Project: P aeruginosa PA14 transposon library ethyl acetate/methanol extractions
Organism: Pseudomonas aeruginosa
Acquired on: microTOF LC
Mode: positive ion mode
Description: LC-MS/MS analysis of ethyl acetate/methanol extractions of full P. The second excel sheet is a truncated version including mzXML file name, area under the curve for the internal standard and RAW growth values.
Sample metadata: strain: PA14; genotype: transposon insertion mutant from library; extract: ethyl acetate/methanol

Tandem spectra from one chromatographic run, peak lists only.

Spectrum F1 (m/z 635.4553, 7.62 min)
122.101 36
255.123 35
260.167 23
310.316 43
314.202 31
350.346 26
371.229 42
509.319 100
591.554 35
593.477 32
619.502 31
633.425 26

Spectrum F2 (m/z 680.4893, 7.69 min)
383.136 43
384.139 16
400.240 8
439.195 50
440.193 15
495.261 100
496.262 53
551.326 79
552.327 25
607.389 65
608.395 51
609.396 8
663.454 17
678.391 12

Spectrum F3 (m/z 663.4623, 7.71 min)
327.077 9
383.144 22
384.146 7
439.207 33
440.210 11
495.266 100
496.268 26
521.023 4
551.330 41
552.334 21
553.324 5
607.391 27
608.398 9
609.402 6

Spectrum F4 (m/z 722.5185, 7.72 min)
307.092 5
383.138 16
439.200 35
441.218 5
495.267 54
496.278 13
551.331 43
552.325 11
607.390 21
608.403 9
663.453 15
664.451 6
685.442 100
686.436 10

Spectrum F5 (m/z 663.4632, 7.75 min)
327.080 11
383.140 46
384.143 8
439.205 66
440.207 27
441.211 6
495.266 100
496.270 32
497.276 5
551.329 88
552.329 30
607.390 22
608.388 10
663.454 11

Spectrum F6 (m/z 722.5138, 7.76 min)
383.145 6
439.202 25
495.264 59
496.283 14
497.279 6
551.332 41
552.338 10
607.387 23
608.403 10
663.455 14
664.455 5
685.433 100
685.705 5
686.447 6

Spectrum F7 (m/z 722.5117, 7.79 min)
439.206 14
440.217 12
495.269 42
496.273 9
497.280 10
551.326 44
552.333 22
607.389 49
608.396 18
632.453 7
663.464 23
664.457 9
685.441 100
686.446 18

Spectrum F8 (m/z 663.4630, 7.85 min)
327.076 12
328.080 6
364.189 5
383.141 32
439.205 41
440.206 17
495.264 100
496.268 17
497.260 6
551.326 80
552.333 17
607.387 32
608.390 13
663.459 11

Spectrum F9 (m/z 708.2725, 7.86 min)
383.100 12
439.202 18
495.265 39
496.265 15
551.329 17
552.336 17
607.391 16
651.209 16
663.459 12
664.454 12
667.236 100
668.245 41
669.236 47
670.227 15

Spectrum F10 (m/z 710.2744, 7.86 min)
299.025 25
317.034 17
495.266 41
496.273 16
551.333 17
607.383 30
608.398 17
651.199 24
652.220 15
663.453 14
667.238 100
668.244 36
669.236 65
670.233 20

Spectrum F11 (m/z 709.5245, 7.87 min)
299.028 11
335.062 9
439.200 13
495.266 25
551.328 20
607.390 19
608.391 9
651.211 11
653.208 8
663.457 10
667.241 100
668.245 26
669.235 37
670.237 10

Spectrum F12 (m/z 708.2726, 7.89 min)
299.019 13
433.118 13
439.197 13
495.264 29
551.321 23
552.337 13
607.389 33
608.396 15
651.198 19
663.458 12
667.236 100
668.242 27
669.235 54
670.248 11

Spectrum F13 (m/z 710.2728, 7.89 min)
317.036 16
435.115 13
439.202 42
495.263 58
496.268 11
551.324 35
595.139 12
607.393 70
608.388 30
663.454 37
667.235 100
668.238 42
669.227 46
670.239 23

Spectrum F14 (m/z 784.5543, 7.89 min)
122.097 100
123.097 20
124.085 9
441.363 4
448.354 5
451.234 4
472.340 4
495.258 11
496.290 4
558.375 3
607.393 7
608.388 3
609.389 4
663.462 7

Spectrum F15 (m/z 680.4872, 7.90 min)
260.167 9
340.066 9
383.139 43
400.139 9
439.203 29
482.296 13
495.267 38
496.255 26
551.330 100
552.324 19
607.384 45
608.397 30
663.445 18
664.461 9

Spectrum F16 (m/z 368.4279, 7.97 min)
347.263 5
366.247 4
366.382 10
368.424 100

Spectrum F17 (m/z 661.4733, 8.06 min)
161.059 9
162.064 9
207.065 10
208.070 11
225.072 55
377.188 8
489.318 20
495.285 11
549.335 14
550.346 10
601.442 10
602.436 8
658.501 24
661.464 100

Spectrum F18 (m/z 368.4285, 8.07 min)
173.137 5
324.317 16
368.424 100

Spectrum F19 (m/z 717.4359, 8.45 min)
143.084 7
155.090 7
228.154 10
260.157 8
275.182 7
339.296 9
394.853 7
433.286 8
441.235 8
497.277 100
498.274 79
499.337 7
575.506 12
715.461 8
